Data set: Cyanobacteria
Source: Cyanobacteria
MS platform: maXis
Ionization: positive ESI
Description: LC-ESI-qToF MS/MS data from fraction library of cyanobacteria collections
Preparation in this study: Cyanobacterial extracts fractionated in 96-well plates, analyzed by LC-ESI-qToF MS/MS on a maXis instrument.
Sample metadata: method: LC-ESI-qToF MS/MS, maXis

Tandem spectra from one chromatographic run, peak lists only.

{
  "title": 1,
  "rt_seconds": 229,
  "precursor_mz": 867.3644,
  "Mz": [357.670, 437.189, 438.204, 453.165, 454.173, 455.175, 456.164, 593.296, 703.734, 704.875],
  "abundance": [53, 114, 52, 999, 157, 228, 51, 55, 51, 52]
}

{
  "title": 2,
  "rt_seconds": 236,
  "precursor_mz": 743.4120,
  "Mz": [241.107, 251.131, 256.079, 265.142, 266.143, 283.151, 383.204, 384.202, 496.042, 535.022],
  "abundance": [104, 62, 47, 103, 52, 42, 999, 166, 44, 43]
}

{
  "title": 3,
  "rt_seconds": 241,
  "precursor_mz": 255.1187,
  "Mz": [145.044, 189.166, 193.157, 209.091, 210.114, 212.051, 214.253, 217.184, 253.222, 255.121],
  "abundance": [79, 75, 75, 71, 72, 75, 111, 74, 81, 999]
}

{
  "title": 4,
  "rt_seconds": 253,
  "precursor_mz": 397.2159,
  "Mz": [217.081, 255.117, 269.110, 274.899, 290.012, 311.148, 319.223, 373.227, 394.267, 397.219],
  "abundance": [66, 90, 68, 61, 64, 92, 90, 86, 78, 999]
}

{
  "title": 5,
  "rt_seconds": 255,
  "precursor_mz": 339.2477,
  "Mz": [121.104, 135.082, 153.126, 155.107, 263.158, 293.250, 303.238, 337.185, 337.232, 339.250],
  "abundance": [48, 54, 79, 48, 81, 50, 55, 57, 215, 999]
}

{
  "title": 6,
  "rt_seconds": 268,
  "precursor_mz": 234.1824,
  "Mz": [104.048, 105.076, 129.146, 181.085, 192.097, 194.027, 200.107, 213.929, 218.979, 234.186],
  "abundance": [78, 64, 77, 82, 91, 89, 82, 67, 67, 999]
}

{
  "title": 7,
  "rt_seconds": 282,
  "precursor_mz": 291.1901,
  "Mz": [105.076, 128.070, 128.918, 131.087, 147.117, 220.935, 227.097, 229.104, 267.169, 274.216],
  "abundance": [939, 742, 832, 757, 969, 742, 727, 711, 757, 999]
}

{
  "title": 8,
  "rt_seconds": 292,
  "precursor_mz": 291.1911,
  "Mz": [133.101, 145.101, 147.116, 165.131, 209.154, 211.068, 247.211, 275.200, 289.162, 291.192],
  "abundance": [76, 56, 71, 83, 95, 51, 52, 149, 62, 999]
}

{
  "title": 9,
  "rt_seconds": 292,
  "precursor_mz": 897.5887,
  "Mz": [211.063, 229.075, 247.084, 307.157, 325.169, 326.172, 343.180, 479.265, 611.380, 612.386],
  "abundance": [573, 747, 290, 608, 625, 162, 450, 401, 999, 360]
}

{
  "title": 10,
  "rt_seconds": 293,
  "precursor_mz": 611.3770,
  "Mz": [199.067, 211.065, 217.076, 229.075, 247.087, 307.156, 325.168, 343.179, 344.176, 479.266],
  "abundance": [216, 999, 160, 672, 216, 545, 815, 554, 231, 284]
}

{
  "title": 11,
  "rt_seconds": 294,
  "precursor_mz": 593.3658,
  "Mz": [149.093, 207.099, 307.159, 309.204, 310.206, 311.211, 325.167],
  "abundance": [74, 237, 43, 999, 264, 43, 42]
}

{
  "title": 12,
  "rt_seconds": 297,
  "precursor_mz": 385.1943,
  "Mz": [207.100, 211.064, 229.080, 255.067, 309.204, 310.213, 325.166, 383.177, 383.222, 383.281],
  "abundance": [429, 92, 77, 121, 999, 137, 84, 76, 89, 142]
}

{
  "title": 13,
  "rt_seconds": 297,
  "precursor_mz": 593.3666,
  "Mz": [207.099, 208.105, 291.194, 307.159, 309.203, 310.206, 325.167, 343.177],
  "abundance": [534, 54, 40, 48, 999, 213, 72, 49]
}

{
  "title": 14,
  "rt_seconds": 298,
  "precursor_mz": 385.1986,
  "Mz": [174.919, 207.099, 208.104, 255.065, 291.194, 309.203, 310.209, 325.168, 383.277, 385.196],
  "abundance": [61, 674, 82, 142, 81, 999, 179, 92, 71, 152]
}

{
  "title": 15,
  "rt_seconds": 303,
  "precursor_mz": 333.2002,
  "Mz": [204.112, 206.124, 207.097, 246.127, 246.164, 247.130, 248.133, 275.199, 315.196, 333.205],
  "abundance": [232, 112, 218, 114, 140, 999, 239, 143, 183, 357]
}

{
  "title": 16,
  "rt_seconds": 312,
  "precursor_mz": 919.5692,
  "Mz": [155.018, 247.088, 349.166, 422.161, 473.214, 601.363, 633.358, 634.361, 635.369, 639.380],
  "abundance": [357, 400, 592, 364, 471, 500, 749, 949, 542, 999]
}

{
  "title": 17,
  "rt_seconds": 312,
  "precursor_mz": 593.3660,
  "Mz": [177.124, 183.032, 207.100, 291.198, 309.203, 310.206, 325.168, 343.181, 344.178, 451.240],
  "abundance": [111, 54, 67, 73, 999, 126, 69, 78, 63, 54]
}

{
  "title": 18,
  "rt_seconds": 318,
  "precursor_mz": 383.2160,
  "Mz": [133.066, 183.034, 205.200, 221.113, 251.119, 307.154, 309.204, 356.196, 381.297, 383.219],
  "abundance": [106, 55, 62, 59, 56, 56, 108, 59, 117, 999]
}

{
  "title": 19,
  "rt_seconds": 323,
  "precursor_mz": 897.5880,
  "Mz": [183.035, 201.043, 219.050, 307.155, 325.168, 327.113, 343.177, 451.238, 575.361, 611.380],
  "abundance": [329, 594, 260, 999, 629, 309, 305, 943, 399, 549]
}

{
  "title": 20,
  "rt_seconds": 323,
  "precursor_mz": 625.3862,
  "Mz": [83.949, 189.052, 249.119, 289.219, 315.193, 337.149, 341.219, 459.563, 483.191, 625.392],
  "abundance": [88, 89, 76, 86, 83, 91, 75, 75, 84, 999]
}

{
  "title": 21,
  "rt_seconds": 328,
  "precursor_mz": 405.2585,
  "Mz": [130.077, 165.052, 181.083, 223.103, 267.094, 282.128, 296.150, 339.279, 388.736, 405.260],
  "abundance": [65, 69, 64, 72, 72, 88, 68, 68, 81, 999]
}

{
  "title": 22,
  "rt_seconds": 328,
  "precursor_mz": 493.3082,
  "Mz": [119.083, 163.077, 191.073, 232.095, 381.178, 383.162, 401.155, 427.884, 445.153, 493.313],
  "abundance": [58, 61, 85, 57, 63, 60, 57, 62, 55, 999]
}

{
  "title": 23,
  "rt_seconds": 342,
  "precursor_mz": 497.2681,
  "Mz": [110.097, 165.126, 181.053, 226.947, 265.138, 288.081, 379.211, 385.194, 495.314, 497.274],
  "abundance": [79, 66, 65, 105, 70, 63, 129, 70, 82, 999]
}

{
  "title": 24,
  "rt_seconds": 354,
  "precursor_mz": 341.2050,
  "Mz": [168.072, 169.100, 245.150, 255.098, 258.271, 281.156, 305.227, 325.216, 339.192, 341.209],
  "abundance": [62, 66, 61, 68, 61, 61, 62, 151, 78, 999]
}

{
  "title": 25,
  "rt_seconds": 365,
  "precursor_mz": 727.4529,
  "Mz": [108.017, 142.060, 184.948, 268.106, 289.210, 324.914, 347.241, 359.222, 455.147, 727.458],
  "abundance": [109, 109, 109, 103, 103, 105, 111, 111, 103, 999]
}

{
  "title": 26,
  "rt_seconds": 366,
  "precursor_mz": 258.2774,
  "Mz": [117.072, 120.086, 134.063, 234.073, 235.036, 235.063, 239.133, 256.263, 256.299, 258.280],
  "abundance": [83, 74, 60, 69, 69, 60, 134, 89, 310, 999]
}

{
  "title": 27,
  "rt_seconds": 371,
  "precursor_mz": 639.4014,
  "Mz": [144.092, 231.093, 275.159, 301.152, 337.230, 379.223, 553.302, 566.259, 635.477, 639.409],
  "abundance": [69, 76, 79, 78, 78, 84, 98, 75, 70, 999]
}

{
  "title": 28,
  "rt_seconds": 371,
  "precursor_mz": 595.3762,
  "Mz": [107.084, 239.094, 257.106, 271.155, 275.115, 337.231, 353.200, 357.922, 371.215, 595.380],
  "abundance": [120, 155, 296, 112, 234, 157, 290, 116, 366, 999]
}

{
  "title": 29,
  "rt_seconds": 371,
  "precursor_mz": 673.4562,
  "Mz": [145.024, 191.067, 245.113, 277.144, 337.235, 339.246, 341.211, 359.218, 360.220, 361.220],
  "abundance": [101, 458, 100, 93, 276, 89, 174, 999, 333, 104]
}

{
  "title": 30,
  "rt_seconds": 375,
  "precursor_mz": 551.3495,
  "Mz": [139.078, 184.143, 199.098, 235.131, 255.132, 257.113, 276.125, 465.252, 548.816, 551.355],
  "abundance": [98, 74, 117, 74, 75, 178, 76, 95, 75, 999]
}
